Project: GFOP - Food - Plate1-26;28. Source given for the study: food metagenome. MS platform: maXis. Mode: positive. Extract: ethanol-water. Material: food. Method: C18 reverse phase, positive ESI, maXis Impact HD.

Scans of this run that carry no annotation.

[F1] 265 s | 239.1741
* 123.093 -> 4
* 154.074 -> 22
* 167.083 -> 13
* 168.090 -> 4
* 239.176 -> 100

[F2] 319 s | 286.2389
* 142.159 -> 4
* 172.169 -> 30
* 173.174 -> 6
* 175.028 -> 4
* 184.169 -> 8
* 222.225 -> 13
* 240.232 -> 100
* 241.236 -> 21

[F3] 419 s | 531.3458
* 81.070 -> 2
* 86.098 -> 5
* 104.107 -> 23
* 105.110 -> 3
* 146.982 -> 4
* 157.052 -> 3
* 184.074 -> 6
* 389.271 -> 4
* 431.258 -> 7
* 475.201 -> 4
* 475.280 -> 100
* 476.287 -> 16
* 529.345 -> 3

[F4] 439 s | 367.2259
* 95.088 -> 3
* 121.103 -> 3
* 123.078 -> 4
* 125.062 -> 6
* 135.116 -> 4
* 145.092 -> 3
* 147.119 -> 3
* 181.123 -> 7
* 347.259 -> 47
* 348.259 -> 14
* 349.263 -> 4
* 365.138 -> 21
* 365.270 -> 100

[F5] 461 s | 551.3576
* 95.088 -> 2
* 125.000 -> 1
* 184.074 -> 28
* 185.078 -> 3
* 186.086 -> 2
* 367.323 -> 1
* 533.345 -> 4
* 534.356 -> 1
* 549.340 -> 5
* 551.357 -> 100

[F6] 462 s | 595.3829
* 104.109 -> 4
* 184.075 -> 16
* 592.352 -> 6
* 592.394 -> 5
* 593.333 -> 5
* 593.373 -> 10
* 595.382 -> 100

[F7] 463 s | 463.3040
* 294.318 -> 6
* 463.305 -> 100

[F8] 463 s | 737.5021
* 184.074 -> 22
* 185.079 -> 6
* 285.241 -> 3
* 455.211 -> 3
* 734.445 -> 5
* 735.449 -> 19
* 737.503 -> 100

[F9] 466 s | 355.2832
* 88.084 -> 5
* 106.085 -> 5
* 340.356 -> 19
* 355.282 -> 100

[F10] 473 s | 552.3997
* 86.097 -> 3
* 95.082 -> 2
* 104.109 -> 10
* 175.149 -> 2
* 184.039 -> 4
* 184.074 -> 100
* 185.077 -> 5
* 341.313 -> 3
* 367.321 -> 3
* 549.338 -> 33
* 550.285 -> 3
* 550.343 -> 14
* 550.379 -> 9
* 552.404 -> 15

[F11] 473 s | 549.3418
* 104.109 -> 6
* 133.064 -> 5
* 184.075 -> 100
* 341.311 -> 6
* 532.365 -> 8
* 547.330 -> 9
* 549.344 -> 38

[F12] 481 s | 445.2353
* 179.068 -> 5
* 184.074 -> 4
* 259.035 -> 5
* 389.178 -> 5
* 442.303 -> 13
* 443.336 -> 100
* 445.233 -> 12

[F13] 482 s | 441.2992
* 317.203 -> 5
* 441.301 -> 100

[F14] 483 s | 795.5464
* 125.001 -> 2
* 184.075 -> 39
* 185.078 -> 3
* 313.274 -> 2
* 367.279 -> 2
* 451.207 -> 1
* 623.501 -> 1
* 792.466 -> 4
* 792.585 -> 3
* 793.409 -> 2
* 793.497 -> 11
* 793.598 -> 2
* 795.547 -> 100

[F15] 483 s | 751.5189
* 133.086 -> 1
* 184.075 -> 4
* 185.075 -> 1
* 313.276 -> 3
* 549.347 -> 1
* 748.442 -> 2
* 749.376 -> 1
* 749.443 -> 4
* 751.519 -> 100

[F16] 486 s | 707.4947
* 133.098 -> 4
* 184.075 -> 27
* 227.132 -> 5
* 285.245 -> 6
* 313.277 -> 6
* 337.231 -> 4
* 367.278 -> 18
* 521.352 -> 4
* 689.410 -> 5
* 690.427 -> 4
* 704.411 -> 6
* 704.489 -> 6
* 705.422 -> 27
* 705.486 -> 23
* 707.493 -> 100

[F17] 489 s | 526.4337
* 89.062 -> 48
* 104.109 -> 58
* 133.087 -> 100
* 134.090 -> 17
* 177.111 -> 43
* 184.074 -> 62
* 283.180 -> 17
* 313.275 -> 15
* 327.203 -> 62
* 328.209 -> 14
* 523.347 -> 24
* 524.322 -> 13
* 524.411 -> 78

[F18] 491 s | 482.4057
* 89.063 -> 49
* 104.108 -> 35
* 107.090 -> 30
* 133.098 -> 100
* 184.076 -> 92

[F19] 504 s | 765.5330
* 184.074 -> 15
* 185.082 -> 2
* 313.272 -> 4
* 341.319 -> 3
* 745.469 -> 2
* 762.436 -> 5
* 762.481 -> 4
* 762.620 -> 2
* 763.450 -> 8
* 763.493 -> 11
* 765.536 -> 100

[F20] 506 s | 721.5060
* 81.074 -> 1
* 133.090 -> 2
* 184.075 -> 7
* 227.129 -> 1
* 313.274 -> 5
* 339.289 -> 2
* 369.299 -> 8
* 370.304 -> 11
* 371.305 -> 7
* 372.305 -> 3
* 465.291 -> 1
* 531.335 -> 2
* 577.532 -> 2
* 718.433 -> 2
* 718.494 -> 2
* 719.434 -> 15
* 721.507 -> 100

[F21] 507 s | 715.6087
* 184.075 -> 11
* 227.128 -> 4
* 313.276 -> 9
* 314.276 -> 4
* 367.194 -> 4
* 369.230 -> 3
* 369.299 -> 100
* 370.304 -> 27
* 371.314 -> 3
* 383.171 -> 7
* 712.426 -> 7
* 712.480 -> 4
* 713.394 -> 3
* 713.448 -> 5
* 713.508 -> 5

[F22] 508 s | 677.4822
* 151.148 -> 1
* 184.075 -> 20
* 313.274 -> 4
* 350.259 -> 9
* 350.762 -> 2
* 353.268 -> 4
* 505.333 -> 2
* 674.407 -> 1
* 675.429 -> 7
* 677.483 -> 100

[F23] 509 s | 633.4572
* 109.102 -> 1
* 184.074 -> 3
* 313.278 -> 1
* 353.263 -> 1
* 413.281 -> 1
* 631.405 -> 3
* 633.456 -> 100

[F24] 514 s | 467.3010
* 155.035 -> 100
* 332.106 -> 28
* 467.301 -> 59

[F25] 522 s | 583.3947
* 95.088 -> 7
* 239.245 -> 4
* 313.277 -> 14
* 580.362 -> 7
* 580.401 -> 5
* 581.331 -> 9
* 581.387 -> 10
* 583.394 -> 100

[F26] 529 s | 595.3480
* 109.105 -> 3
* 155.034 -> 4
* 168.065 -> 4
* 182.081 -> 5
* 184.073 -> 6
* 313.274 -> 9
* 339.291 -> 4
* 413.294 -> 3
* 505.226 -> 4
* 533.251 -> 11
* 534.265 -> 4
* 592.323 -> 4
* 593.276 -> 100
* 593.500 -> 3

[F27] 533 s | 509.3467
* 95.087 -> 2
* 184.076 -> 7
* 195.061 -> 6
* 196.069 -> 3
* 197.079 -> 18
* 253.105 -> 5
* 313.276 -> 14
* 314.275 -> 4
* 507.332 -> 9
* 509.349 -> 100

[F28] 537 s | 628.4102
* 189.110 -> 5
* 213.113 -> 8
* 227.128 -> 5
* 313.274 -> 8
* 455.332 -> 9
* 625.044 -> 9
* 625.379 -> 10
* 626.397 -> 5
* 628.411 -> 100

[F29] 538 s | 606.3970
* 95.087 -> 3
* 170.161 -> 3
* 184.075 -> 66
* 185.078 -> 8
* 436.283 -> 3
* 563.371 -> 3
* 603.320 -> 3
* 603.399 -> 4
* 604.436 -> 3
* 606.398 -> 100

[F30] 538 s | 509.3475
* 104.107 -> 5
* 184.077 -> 4
* 197.083 -> 4
* 507.324 -> 18
* 509.347 -> 100
